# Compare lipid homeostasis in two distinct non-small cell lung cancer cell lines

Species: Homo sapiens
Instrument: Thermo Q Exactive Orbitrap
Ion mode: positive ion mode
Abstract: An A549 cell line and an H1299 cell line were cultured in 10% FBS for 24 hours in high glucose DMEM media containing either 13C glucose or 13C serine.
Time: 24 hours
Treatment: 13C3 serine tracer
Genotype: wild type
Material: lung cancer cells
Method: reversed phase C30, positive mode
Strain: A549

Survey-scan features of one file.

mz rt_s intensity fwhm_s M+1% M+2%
616.4625 1962 2.4e5 71 - -
694.4953 1962 2.2e5 18 - -
439.2115 1962 1.7e5 24 - -
711.6876 1962 1.7e5 15 - -
1078.8179 1962 1.6e5 8 - -
399.3467 1962 1.5e5 10 - -
962.7353 1963 2.7e5 37 - -
998.9225 1963 2.6e5 67 - -
651.6409 1963 1.7e5 13 - -
355.2988 1963 1.6e5 42 - -
452.2429 1963 1.5e5 7 - -
548.9282 1964 2.6e5 29 - -
275.1639 1964 2.5e5 20 - -
297.2897 1964 1.8e5 29 - -
798.6902 1964 1.5e5 5 - -
786.7087 1965 2.0e5 11 - -
739.7458 1965 1.8e5 25 - -
519.9072 1965 1.7e5 15 - -
315.2524 1965 1.5e5 9 - -
433.3431 1965 1.5e5 9 - -
672.5260 1966 4.9e5 72 - -
797.7233 1966 4.0e5 62 45 -
484.2701 1966 2.7e5 7 - -
757.6972 1966 2.4e5 21 - -
677.6917 1966 2.2e5 11 - -
241.2272 1966 2.0e5 12 - -
433.2777 1966 1.9e5 8 - -
442.3008 1966 1.8e5 33 - -
525.4700 1966 1.8e5 5 - -
1027.9601 1966 1.7e5 9 - -
365.3025 1966 1.6e5 30 - -
253.2384 1967 2.1e5 18 - -
922.7030 1967 2.5e5 38 - -
610.5947 1967 1.7e5 7 - -
279.2316 1967 1.7e5 9 - -
1008.9621 1968 1.4e5 3 - -
223.0635 1969 2.3e5 15 - -
1007.8630 1969 2.2e5 9 - -
799.7385 1969 2.1e5 21 - -
309.1039 1969 2.0e5 13 - -
680.6706 1969 1.7e5 7 - -
1016.9235 1969 1.5e5 7 - -
387.3450 1969 1.4e5 10 - -
402.3365 1970 3.4e5 21 - -
646.6332 1970 3.2e5 16 - -
450.2841 1970 2.3e5 46 - -
259.1901 1970 1.8e5 58 - -
815.7348 1970 1.7e5 3 - -
287.2149 1971 4.4e5 61 - -
781.6922 1971 3.5e5 44 - -
1269.1466 1971 2.0e5 4 - -
441.1880 1971 1.8e5 5 - -
586.4154 1971 1.6e5 11 - -
694.7184 1973 1.7e5 10 - -
404.2351 1973 4.5e5 34 - -
776.6845 1973 2.1e5 18 - -
722.5264 1974 2.8e5 78 - -
674.5053 1974 2.6e5 74 - -
763.7037 1974 2.3e5 51 - -
490.3843 1974 2.3e5 5 - -
444.2801 1974 2.2e5 35 - -
741.7038 1974 2.2e5 9 - -
434.3112 1974 1.9e5 10 - -
743.7205 1974 1.9e5 18 - -
331.2167 1974 1.7e5 39 - -
286.2309 1974 1.4e5 6 - -
773.7310 1975 3.0e5 35 - -
723.7084 1975 2.8e5 58 - -
404.3520 1975 2.4e5 68 - -
409.1983 1975 1.5e5 21 - -
716.6923 1976 3.2e5 70 - -
952.8890 1976 2.4e5 26 - -
726.6110 1976 2.3e5 73 - -
371.1005 1976 1.7e5 11 - -
577.9491 1976 1.6e5 10 - -
648.6488 1977 4.7e5 11 - -
1044.9549 1977 2.9e5 56 - -
269.2585 1977 2.8e5 28 - -
1014.9498 1977 2.5e5 6 - -
481.4729 1977 1.5e5 8 - -
621.6029 1977 1.4e5 10 - -
742.5783 1978 1.7e5 15 - -
273.0967 1978 2.0e5 7 - -
690.6416 1978 1.9e5 27 - -
548.9284 1979 2.3e5 16 - -
433.3431 1979 2.2e5 11 - -
665.0123 1979 2.0e5 5 - -
567.2146 1979 2.0e5 7 - -
787.7455 1979 1.7e5 12 - -
283.2822 1979 1.5e5 5 - -
1026.9536 1980 2.8e5 39 - -
736.5426 1980 1.9e5 62 - -
755.5683 1980 1.6e5 5 - -
452.2430 1980 1.6e5 45 - -
660.6312 1980 1.5e5 12 - -
424.2115 1980 1.4e5 11 - -
1251.1390 1981 3.1e5 44 - -
674.5915 1981 2.2e5 35 - -
525.4701 1981 2.1e5 30 - -
312.2530 1981 2.1e5 18 - -
